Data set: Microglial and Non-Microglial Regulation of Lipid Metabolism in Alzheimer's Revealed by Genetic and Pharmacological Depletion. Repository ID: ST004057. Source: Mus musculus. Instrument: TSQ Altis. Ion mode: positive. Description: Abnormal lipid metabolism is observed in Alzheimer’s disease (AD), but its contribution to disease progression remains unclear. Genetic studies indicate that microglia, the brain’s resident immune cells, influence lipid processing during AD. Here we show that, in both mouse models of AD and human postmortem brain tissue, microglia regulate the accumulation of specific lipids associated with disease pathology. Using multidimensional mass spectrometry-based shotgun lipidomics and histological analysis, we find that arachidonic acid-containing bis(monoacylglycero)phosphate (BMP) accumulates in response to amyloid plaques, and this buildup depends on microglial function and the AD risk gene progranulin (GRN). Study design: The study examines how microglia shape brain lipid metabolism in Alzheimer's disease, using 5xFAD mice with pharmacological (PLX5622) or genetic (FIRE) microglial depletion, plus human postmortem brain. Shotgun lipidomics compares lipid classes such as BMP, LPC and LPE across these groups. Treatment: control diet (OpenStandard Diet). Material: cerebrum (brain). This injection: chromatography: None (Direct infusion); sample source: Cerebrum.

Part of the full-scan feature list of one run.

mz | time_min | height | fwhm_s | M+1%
689.3 | 6.83 | 2.7e5 | 22 | -
827.8 | 6.84 | 3.1e5 | 10 | -
730.2 | 6.84 | 2.8e5 | 16 | -
778.3 | 6.87 | 5.0e5 | 6 | -
727.6 | 6.87 | 3.2e5 | 21 | -
822.6 | 6.88 | 5.0e5 | 147 | -
661.5 | 6.88 | 2.2e5 | 156 | -
707.2 | 6.89 | 2.6e5 | 17 | -
637.1 | 6.89 | 2.4e5 | 13 | -
667.6 | 6.89 | 2.2e5 | 12 | -
875.7 | 6.92 | 2.3e5 | 134 | -
615.6 | 6.92 | 2.3e5 | 186 | -
846.4 | 6.93 | 3.4e5 | 5 | -
686.7 | 6.93 | 2.7e5 | 160 | -
913.2 | 6.93 | 2.2e5 | 138 | -
881.0 | 6.93 | 2.2e5 | 12 | -
870.9 | 6.95 | 2.4e5 | 128 | -
708.1 | 6.96 | 2.9e5 | 137 | -
624.7 | 6.97 | 2.6e5 | 131 | -
727.2 | 6.97 | 2.3e5 | 3 | -
629.6 | 6.99 | 2.6e5 | 138 | -
902.5 | 7.00 | 2.3e5 | 166 | -
627.4 | 7.00 | 2.3e5 | 172 | -
604.1 | 7.00 | 2.2e5 | 141 | -
687.2 | 9.02 | 2.7e5 | 136 | -
663.5 | 9.02 | 2.5e5 | 151 | -
405.2 | 9.04 | 4.7e5 | 60 | -
477.0 | 9.04 | 2.6e5 | 10 | -
575.6 | 9.07 | 2.8e5 | 191 | -
570.4 | 9.07 | 2.2e5 | 192 | -
550.6 | 9.09 | 6.8e5 | 20 | -
593.1 | 9.09 | 3.5e5 | 17 | -
377.2 | 9.11 | 2.2e6 | 60 | -
379.2 | 9.11 | 4.1e5 | 60 | -
375.1 | 9.11 | 3.4e5 | 60 | -
445.1 | 9.11 | 2.3e5 | 44 | -
361.1 | 9.13 | 3.4e5 | 60 | -
687.6 | 9.13 | 3.1e5 | 194 | -
895.6 | 9.13 | 2.3e5 | 199 | -
563.5 | 9.13 | 2.3e5 | 14 | -
